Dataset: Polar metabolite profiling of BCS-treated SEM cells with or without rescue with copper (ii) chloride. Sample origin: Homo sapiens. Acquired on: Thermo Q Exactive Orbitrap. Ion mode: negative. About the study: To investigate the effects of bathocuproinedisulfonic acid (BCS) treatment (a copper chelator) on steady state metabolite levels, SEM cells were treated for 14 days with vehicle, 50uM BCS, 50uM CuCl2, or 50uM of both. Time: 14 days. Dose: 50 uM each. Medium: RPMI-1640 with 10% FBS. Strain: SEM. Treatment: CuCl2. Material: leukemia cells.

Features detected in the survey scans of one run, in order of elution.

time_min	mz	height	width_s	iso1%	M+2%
3.57	155.035	2.2e5	9	-	-
3.57	400.949	2.1e5	25	-	-
3.57	330.979	1.9e5	7	-	-
3.59	426.705	9.4e5	27	-	-
3.59	426.976	9.0e5	20	-	-
3.59	155.963	6.5e5	20	-	-
3.59	367.971	5.0e5	22	-	-
3.59	139.981	4.1e5	12	-	-
3.59	223.029	3.8e5	9	-	-
3.62	101.024	7.9e5	9	-	-
3.62	80.965	4.6e5	104	-	-
3.62	295.964	4.1e5	13	-	-
3.62	84.975	3.9e5	9	-	-
3.62	431.253	3.7e5	3	-	-
3.62	366.989	3.4e5	15	-	-
3.62	335.947	3.4e5	8	-	-
3.62	123.056	3.2e5	9	-	-
3.63	302.966	5.0e5	22	-	-
3.64	430.930	2.1e6	33	21	-
3.64	274.984	8.5e5	10	-	-
3.64	106.736	7.3e5	26	-	-
3.64	341.957	5.3e5	7	-	-
3.64	383.950	5.3e5	10	-	-
3.64	91.437	5.0e5	6	-	-
3.64	230.962	4.2e5	8	-	-
3.64	239.060	4.0e5	18	-	-
3.64	299.041	3.1e5	16	-	-
3.64	152.939	2.6e5	10	-	-
3.66	139.963	6.0e5	22	-	-
3.66	94.996	4.8e5	7	-	-
3.66	364.992	3.3e5	6	-	-
3.66	80.980	3.0e5	16	-	-
3.69	128.964	1.5e6	35	-	-
3.69	153.988	7.8e5	7	-	-
3.69	106.995	4.9e5	10	-	-
3.69	87.996	4.7e5	6	-	-
3.71	108.975	8.0e5	13	-	-
3.74	231.955	7.4e5	3	-	-
3.74	384.944	6.7e5	13	-	-
3.74	422.687	4.6e5	13	-	-
3.76	200.956	1.6e6	26	-	-
3.76	106.995	1.4e6	9	-	-
3.76	185.961	1.1e6	31	-	-
3.76	113.960	1.0e6	20	-	-
3.76	229.954	1.0e6	22	-	-
3.76	391.174	7.0e5	7	-	-
3.79	126.986	1.3e6	10	-	-
3.81	87.996	1.5e6	9	-	-
3.81	141.955	1.1e6	22	-	-
3.83	212.965	1.5e6	19	-	-
3.83	177.979	1.2e6	7	-	-
3.83	89.024	1.2e6	12	-	-
3.86	205.974	1.7e6	12	-	-
3.86	256.973	1.6e6	6	-	-
3.86	144.959	1.1e6	10	-	-
3.86	88.107	8.1e5	12	-	-
3.88	812.923	1.7e6	22	-	-
3.88	201.021	1.4e6	6	-	-
3.88	92.014	7.6e5	31	-	-
3.93	198.002	1.8e6	9	-	-
3.93	207.982	1.2e6	7	-	-
3.95	243.986	1.3e6	9	-	-
3.96	246.985	1.3e6	5	-	-
3.96	167.988	8.7e5	6	-	-
3.96	367.008	8.3e5	8	-	-
3.98	202.987	2.1e6	9	-	-
3.98	398.802	1.6e6	17	-	-
3.98	139.029	1.1e6	16	-	-
3.98	184.023	1.0e6	7	-	-
4.00	394.880	1.8e6	5	-	-
4.00	260.005	1.9e6	10	-	-
4.00	94.996	1.7e6	15	-	-
4.00	88.106	1.1e6	10	-	-
4.00	307.128	9.5e5	11	-	-
4.02	257.865	1.6e6	6	-	-
4.02	306.949	1.3e6	16	-	-
4.03	353.974	1.2e6	6	-	-
4.05	139.985	2.0e6	19	-	-
4.08	120.999	2.0e6	12	-	-
4.08	170.991	1.8e6	16	-	-
4.08	140.990	1.8e6	7	-	-
4.08	214.995	1.7e6	7	-	-
4.08	350.965	1.4e6	7	-	-
4.10	200.013	1.7e6	17	-	-
4.10	88.106	1.7e6	6	-	-
4.10	228.008	1.7e6	12	-	-
4.13	207.982	2.0e6	9	-	-
4.13	380.986	1.4e6	7	-	-
4.15	293.967	1.5e6	12	-	-
4.15	229.974	1.5e6	6	-	-
4.15	138.942	1.3e6	6	-	-
4.17	303.957	9.3e5	16	-	-
4.17	184.023	2.0e6	6	-	-
4.20	128.964	1.7e6	7	-	-
4.20	339.962	1.3e6	5	-	-
4.22	307.128	9.5e5	4	-	-
4.25	126.986	1.4e6	7	-	-
4.27	263.972	1.9e6	13	-	-
4.27	138.943	1.7e6	10	-	-
4.27	110.993	1.2e6	7	-	-
4.30	88.107	1.8e6	7	-	-
4.30	229.974	1.6e6	6	-	-
4.30	306.842	1.2e6	6	-	-
4.32	257.928	1.5e6	6	-	-
4.32	364.992	1.5e6	15	-	-
4.34	273.965	5.1e5	23	-	-
4.34	189.979	1.8e6	7	-	-
4.36	257.937	1.8e6	12	-	-
4.37	198.986	2.1e6	25	-	-
4.41	259.949	8.3e5	6	-	-
4.42	201.996	1.8e6	7	-	-
4.44	138.942	1.8e6	7	-	-
4.44	273.965	1.2e6	13	-	-
4.47	259.872	1.5e6	6	-	-
4.47	258.873	1.4e6	9	-	-
4.47	78.906	1.3e6	9	-	-
4.49	259.963	2.1e6	13	-	-
4.49	94.996	1.9e6	7	-	-
4.51	255.976	1.8e6	10	-	-
4.56	263.972	1.5e6	4	-	-
4.56	241.975	1.9e6	17	-	-
4.59	189.979	2.1e6	6	-	-
4.59	260.095	1.5e6	8	-	-
4.59	123.015	1.5e6	6	-	-
4.61	380.986	1.5e6	7	-	-
4.64	198.986	2.1e6	10	-	-
4.65	257.937	2.0e6	10	-	-
4.66	176.984	2.1e6	25	-	-
4.66	275.013	1.4e6	7	-	-
4.68	228.008	2.1e6	29	-	-
4.70	273.965	6.9e5	6	-	-
4.73	351.011	2.0e6	33	-	-
4.73	306.842	1.9e6	12	-	-
4.73	258.874	1.5e6	9	-	-
4.73	380.987	1.4e6	6	-	-
4.76	364.992	2.1e6	27	-	-
4.85	426.908	1.3e6	6	-	-
4.85	259.949	1.1e6	9	-	-
4.85	171.996	1.9e6	12	-	-
4.90	257.930	1.3e6	7	-	-
4.92	303.957	1.3e6	23	-	-
5.00	164.018	2.0e6	7	-	-
5.02	189.979	1.5e6	6	-	-
5.04	307.129	1.7e6	5	-	-
5.05	108.003	2.0e6	6	-	-
5.07	259.095	1.5e6	4	-	-
5.22	257.862	2.0e6	3	-	-
5.22	78.906	1.9e6	16	-	-
5.24	108.003	2.0e6	7	-	-
5.27	229.974	1.6e6	6	-	-
5.33	303.957	1.4e6	20	-	-
5.33	273.964	7.1e5	12	-	-
5.36	306.843	1.7e6	3	-	-
5.44	278.997	1.9e6	5	-	-
5.45	398.815	1.8e6	6	-	-
5.48	307.128	1.9e6	6	-	-
5.50	380.988	1.4e6	4	-	-
5.51	258.034	1.7e6	8	-	-
5.53	273.965	9.7e5	13	-	-
5.56	217.982	2.0e6	10	-	-
5.61	307.127	2.0e6	4	-	-
5.70	258.026	2.0e6	15	-	-
5.70	241.974	1.9e6	10	-	-
5.70	257.930	1.7e6	7	-	-
5.73	88.108	2.0e6	6	-	-
5.73	367.008	1.5e6	4	-	-
5.73	395.759	1.4e6	4	-	-
5.75	229.974	1.4e6	15	-	-
5.75	306.843	2.1e6	15	-	-
5.75	262.989	1.9e6	7	-	-
5.82	303.957	1.2e6	7	-	-
5.82	273.965	7.0e5	7	-	-
5.82	141.985	2.0e6	6	-	-
5.82	184.961	1.7e6	6	-	-
5.82	241.975	1.4e6	6	-	-
5.85	94.996	1.9e6	16	-	-
5.87	78.906	1.6e6	7	-	-
5.87	307.128	1.5e6	6	-	-
5.87	263.973	1.4e6	9	-	-
5.90	399.960	8.3e5	9	-	-
5.92	91.022	1.8e6	20	-	-
5.92	274.000	1.0e6	31	-	-
5.92	108.003	1.0e6	4	-	-
5.95	80.965	1.6e6	15	-	-
5.95	378.970	1.5e6	11	-	-
5.97	165.997	1.2e6	23	-	-
5.97	145.014	1.1e6	40	-	-
5.97	184.961	8.9e5	6	-	-
5.99	379.978	2.0e6	16	-	-
5.99	256.237	6.0e5	7	-	-
6.02	257.970	2.1e6	10	-	-
6.02	395.941	9.6e5	9	-	-
6.02	262.988	8.6e5	7	-	-
6.02	286.920	6.0e5	52	-	-
6.02	168.008	5.2e5	28	-	-
6.04	87.997	1.3e6	7	-	-
6.04	398.802	9.1e5	6	-	-
6.04	151.040	6.8e5	25	-	-
6.04	626.955	5.3e5	11	-	-
6.04	84.332	3.1e5	7	-	-
